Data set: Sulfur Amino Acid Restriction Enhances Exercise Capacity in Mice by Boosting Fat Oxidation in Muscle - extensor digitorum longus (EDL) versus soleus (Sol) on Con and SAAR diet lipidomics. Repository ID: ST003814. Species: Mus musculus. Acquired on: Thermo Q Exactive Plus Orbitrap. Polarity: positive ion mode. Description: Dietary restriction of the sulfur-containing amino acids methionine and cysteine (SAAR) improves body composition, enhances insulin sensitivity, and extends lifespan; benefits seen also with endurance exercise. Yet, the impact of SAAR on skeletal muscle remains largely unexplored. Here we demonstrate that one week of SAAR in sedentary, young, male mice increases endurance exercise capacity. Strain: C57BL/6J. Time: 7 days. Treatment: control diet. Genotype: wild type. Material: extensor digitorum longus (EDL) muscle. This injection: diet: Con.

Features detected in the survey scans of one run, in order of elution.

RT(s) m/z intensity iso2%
524 484.436 6.5e5 -
524 587.233 3.6e5 -
524 645.466 3.5e5 -
526 902.540 1.8e6 -
526 439.378 1.8e6 -
526 456.405 1.3e6 -
526 341.266 1.0e6 -
526 512.468 4.7e5 -
526 461.360 4.7e5 -
526 570.473 3.7e5 -
526 418.389 3.2e5 -
526 478.389 3.1e5 -
526 887.548 2.7e5 -
527 299.258 2.0e6 -
527 319.284 1.8e6 -
527 333.300 7.4e5 -
527 450.356 6.4e5 -
527 336.311 3.8e5 -
527 285.162 3.8e5 -
527 623.453 3.0e5 -
529 672.526 1.7e6 -
529 393.372 8.3e5 -
529 293.208 6.3e5 -
529 433.366 3.2e5 -
530 352.321 1.6e6 -
530 334.238 1.4e6 -
530 962.736 7.6e5 -
530 355.282 5.2e5 -
530 886.545 4.8e5 -
530 375.362 4.2e5 -
530 548.371 3.6e5 -
530 350.326 3.4e5 -
531 438.379 2.2e6 -
531 631.470 8.0e5 -
531 350.199 6.5e5 -
531 293.175 5.8e5 -
531 526.447 4.8e5 -
531 388.106 4.5e5 -
531 920.514 4.0e5 -
531 672.423 3.7e5 -
531 443.334 3.3e5 -
531 384.384 3.0e5 -
531 601.440 2.7e5 -
533 377.232 3.6e5 -
533 686.439 3.6e5 -
533 385.379 3.4e5 -
533 579.427 2.8e5 -
533 276.172 2.7e5 -
534 628.500 2.2e6 -
534 409.367 1.1e6 -
534 322.168 1.1e6 -
534 355.263 6.8e5 -
534 391.357 5.2e5 -
534 860.493 3.0e5 -
534 579.370 2.9e5 -
534 463.415 2.6e5 -
534 447.383 2.6e5 -
536 337.252 7.1e5 -
536 337.191 5.3e5 -
536 333.279 5.1e5 -
536 407.352 4.8e5 -
536 285.242 3.0e5 -
536 377.186 2.9e5 -
536 275.258 2.9e5 -
538 878.539 4.5e5 -
540 323.294 2.2e6 -
540 584.474 2.2e6 -
540 394.353 1.1e6 -
540 313.215 1.0e6 -
540 537.879 7.9e5 -
540 297.279 6.0e5 -
540 377.326 5.4e5 -
540 597.937 5.1e5 -
540 311.201 4.7e5 -
540 265.195 3.8e5 -
540 251.179 3.6e5 -
540 340.394 2.7e5 -
541 343.224 4.4e5 -
541 554.478 3.8e5 -
541 399.308 2.7e5 -
541 535.400 2.6e5 -
543 704.437 2.3e6 -
543 442.389 1.8e6 -
543 690.458 1.0e6 -
543 251.047 8.3e5 -
543 524.468 5.9e5 -
543 709.392 5.9e5 -
543 259.169 5.6e5 -
543 338.269 4.9e5 -
543 494.457 4.7e5 -
543 337.310 4.5e5 -
543 298.274 4.2e5 -
543 608.393 4.1e5 -
543 822.549 3.9e5 -
543 750.442 3.2e5 -
543 695.413 3.0e5 -
543 324.290 2.7e5 -
544 357.279 1.0e6 -
544 508.473 6.3e5 -
544 512.431 5.4e5 -
544 315.232 5.3e5 -
544 438.394 3.7e5 -
544 472.400 3.5e5 -
546 464.314 2.2e6 -
546 540.447 2.0e6 -
546 277.214 1.1e6 -
546 255.232 5.2e5 -
546 548.427 3.1e5 -
546 822.501 2.8e5 -
546 375.289 2.7e5 -
547 376.321 4.8e5 -
547 390.337 3.0e5 -
547 307.299 2.5e5 -
548 418.331 4.7e5 -
548 341.208 4.3e5 -
548 355.332 2.6e5 -
550 325.214 1.3e6 -
550 402.337 9.7e5 -
550 333.315 6.6e5 -
550 337.346 3.9e5 -
550 348.290 3.8e5 -
550 324.232 3.3e5 -
551 263.237 2.3e6 -
551 420.332 1.5e6 -
551 804.489 5.1e5 -
551 427.389 4.4e5 -
551 450.431 3.9e5 -
551 562.327 2.9e5 -
551 379.238 2.8e5 -
553 421.367 1.4e6 -
553 425.287 3.9e5 -
553 791.560 3.5e5 -
553 328.284 3.4e5 -
553 502.410 2.8e5 -
553 297.243 2.7e5 -
554 496.421 2.0e6 -
554 566.345 8.6e5 -
554 577.447 4.0e5 -
554 280.263 3.3e5 -
554 920.688 3.0e5 -
554 413.209 3.0e5 -
555 259.242 1.4e6 -
555 269.247 1.3e6 -
555 315.174 1.2e6 -
555 363.206 6.2e5 -
555 389.268 4.1e5 -
555 769.547 3.9e5 -
555 480.405 3.3e5 -
555 506.384 3.3e5 -
555 253.159 2.9e5 -
555 337.156 2.7e5 -
555 740.552 2.7e5 -
557 452.446 2.3e6 -
557 375.323 2.0e6 -
557 398.399 9.5e5 -
557 403.284 8.5e5 -
557 697.645 7.8e5 -
557 337.274 6.2e5 -
557 355.283 5.0e5 -
557 377.266 3.7e5 -
557 345.206 3.1e5 -
557 626.484 2.8e5 -
557 425.266 2.7e5 -
558 370.368 1.0e6 -
558 426.430 7.8e5 -
558 379.284 7.0e5 -
558 747.534 4.3e5 -
560 300.290 2.4e6 -
560 295.263 8.3e5 -
560 468.441 7.2e5 -
560 253.195 5.4e5 -
560 321.182 4.0e5 -
560 311.201 3.6e5 -
560 712.455 3.6e5 -
560 876.662 3.4e5 -
560 304.263 3.3e5 -
560 322.271 3.2e5 -
560 440.446 2.6e5 -
560 642.516 2.6e5 -
561 405.334 1.7e6 -
561 739.596 1.3e6 12
561 365.341 6.9e5 -
561 504.307 4.6e5 -
561 425.399 4.6e5 -
561 277.252 4.4e5 -
561 762.672 3.0e5 -
561 428.410 2.7e5 -
561 420.311 2.6e5 -
562 452.395 1.9e6 -
562 550.387 1.1e6 26
562 482.457 8.0e5 -
562 816.719 5.7e5 -
562 725.521 4.8e5 -
562 606.469 4.6e5 -
562 347.331 3.7e5 -
562 457.350 2.9e5 -
562 386.127 2.7e5 -
564 496.473 2.5e6 -
564 510.489 1.9e6 -
564 522.489 1.4e6 -
564 524.504 7.7e5 -
564 445.365 5.0e5 -
564 257.190 4.5e5 -
564 832.636 4.2e5 -
564 696.526 3.7e5 -
564 582.458 3.3e5 -
565 440.410 1.5e6 -
565 341.305 1.4e6 -
565 253.253 1.2e6 -
565 277.213 6.2e5 -
565 703.508 5.1e5 -
565 405.373 4.1e5 -
565 435.383 3.9e5 -
565 538.365 3.3e5 -
565 471.274 3.1e5 -
567 720.469 2.2e6 11
567 465.275 1.1e6 -
567 725.425 4.2e5 -
567 437.399 3.4e5 -
567 351.362 2.8e5 -
567 594.546 2.7e5 -
568 283.206 2.4e6 -
568 552.499 4.8e5 -
568 495.441 3.3e5 -
568 598.490 2.8e5 -
568 514.447 2.7e5 -
569 637.306 1.4e6 -
569 654.333 1.4e6 -
569 347.258 8.8e5 -
569 307.203 8.7e5 -
569 681.495 6.1e5 -
569 386.305 5.5e5 -
569 331.165 5.0e5 -
569 788.610 4.8e5 -
569 635.489 4.6e5 -
569 652.500 4.4e5 -
569 542.478 3.2e5 -
569 488.270 3.0e5 -
569 736.411 3.0e5 -
569 310.282 2.8e5 -
569 724.411 2.7e5 -
569 710.395 2.5e5 -
571 679.419 1.9e6 -
571 408.368 1.0e6 -
571 595.376 1.0e6 -
571 315.253 9.0e5 -
571 852.539 7.5e5 -
571 475.376 7.0e5 -
571 325.157 4.6e5 -
571 269.190 4.3e5 -
571 337.235 3.8e5 -
571 756.541 3.2e5 -
571 479.410 2.7e5 -
571 848.565 2.5e5 -
572 892.532 1.5e6 16
572 354.337 7.6e5 -
572 413.324 6.4e5 -
572 391.342 6.2e5 -
572 336.326 6.1e5 -
572 659.482 6.1e5 -
572 278.246 5.1e5 -
572 347.294 5.0e5 -
572 483.272 4.3e5 -
572 659.288 3.2e5 -
574 267.211 2.4e6 -
574 376.319 9.8e5 -
574 503.408 9.0e5 -
574 348.287 6.8e5 -
574 645.390 6.2e5 -
574 868.533 5.3e5 -
574 345.180 4.9e5 -
574 295.206 4.1e5 -
574 423.214 4.1e5 -
574 349.271 4.0e5 -
574 493.426 3.5e5 -
574 405.300 3.0e5 -
575 326.305 1.8e6 -
575 419.350 1.0e6 -
575 367.357 6.1e5 -
575 744.584 5.7e5 -
575 806.506 4.7e5 -
575 828.503 4.6e5 -
575 554.463 4.1e5 -
575 888.525 3.6e5 -
575 533.418 3.4e5 -
575 612.520 2.6e5 -
576 317.248 1.7e6 -
576 498.452 1.2e6 -
576 481.426 9.2e5 -
576 372.347 7.4e5 -
576 580.531 7.2e5 -
576 404.352 6.4e5 -
576 700.443 6.1e5 -
576 637.469 5.7e5 -
576 335.294 5.4e5 -
576 446.348 5.3e5 -
576 293.284 5.2e5 -
576 451.303 5.1e5 -
576 378.337 4.0e5 -
576 251.237 3.5e5 -
576 355.321 2.9e5 -
578 846.550 9.7e5 -
578 608.474 4.8e5 -
578 664.511 4.1e5 -
579 291.268 1.6e6 -
579 538.388 1.2e6 -
579 429.321 7.7e5 -
579 540.463 4.9e5 -
579 568.494 3.4e5 -
579 510.393 3.2e5 -
579 828.538 3.1e5 -
579 452.447 2.6e5 -
581 458.384 1.2e6 -
581 297.221 6.7e5 -
581 615.456 6.6e5 -
581 369.336 6.4e5 -
581 475.413 5.8e5 -
581 309.219 4.9e5 -
581 270.230 3.3e5 -
581 494.406 3.0e5 -
581 397.271 2.8e5 -
581 309.315 2.7e5 -
581 471.346 2.6e5 -
582 456.405 2.5e6 -
582 337.214 2.2e6 -
582 323.198 1.1e6 -
582 369.297 1.1e6 -
582 435.420 8.2e5 -
582 318.243 8.1e5 -
582 281.190 7.0e5 -
582 315.232 5.6e5 -
582 673.421 5.5e5 -
582 700.558 5.0e5 -
582 466.249 4.0e5 -
582 332.258 3.7e5 -
582 505.424 3.2e5 -
583 270.279 5.7e5 -
583 364.342 4.5e5 -
583 359.196 4.5e5 -
583 510.437 4.2e5 -
583 687.604 3.3e5 -
585 353.266 2.0e6 -
585 331.284 9.5e5 -
585 347.316 9.1e5 -
585 593.443 4.6e5 -
585 790.511 4.2e5 -
585 299.258 4.1e5 -
585 693.531 4.0e5 -
585 564.448 3.9e5 -
586 281.248 1.5e6 -
588 327.229 1.5e6 -
588 468.441 7.8e5 -
588 251.047 7.5e5 -
588 679.635 3.3e5 -
589 466.330 2.2e6 -
589 451.414 6.4e5 -
589 656.531 5.4e5 -
589 304.261 4.3e5 -
589 571.430 4.3e5 -
589 391.203 3.8e5 -
590 291.195 8.7e5 -
590 295.299 6.1e5 -
590 555.243 5.4e5 -
590 798.709 3.1e5 -
592 699.604 1.7e6 -
592 482.421 9.7e5 -
592 339.289 6.5e5 -
592 721.586 6.0e5 -
592 379.282 4.1e5 -
592 449.399 2.8e5 -
593 368.425 1.5e6 -
593 466.410 5.1e5 -
593 722.553 2.9e5 -
593 752.486 2.8e5 -
593 473.397 2.8e5 -
595 325.271 6.8e5 -
595 352.191 3.4e5 -
595 520.421 3.0e5 -
595 489.392 2.7e5 -
596 612.505 5.3e5 -
596 566.515 5.1e5 -
596 549.416 5.0e5 -
596 251.237 4.9e5 -
596 303.289 4.5e5 -
596 550.520 4.2e5 -
596 554.515 3.1e5 -
596 812.507 3.0e5 -
597 381.372 1.8e6 -
597 790.560 4.7e5 -
597 480.441 3.5e5 -
597 536.504 3.3e5 -
599 257.226 1.8e6 -
599 484.436 1.2e6 -
599 806.554 9.8e5 -
599 663.640 5.0e5 -
599 826.760 4.8e5 -
599 527.403 3.1e5 -
600 365.341 1.7e6 -
600 798.766 8.8e5 -
600 726.708 8.3e5 -
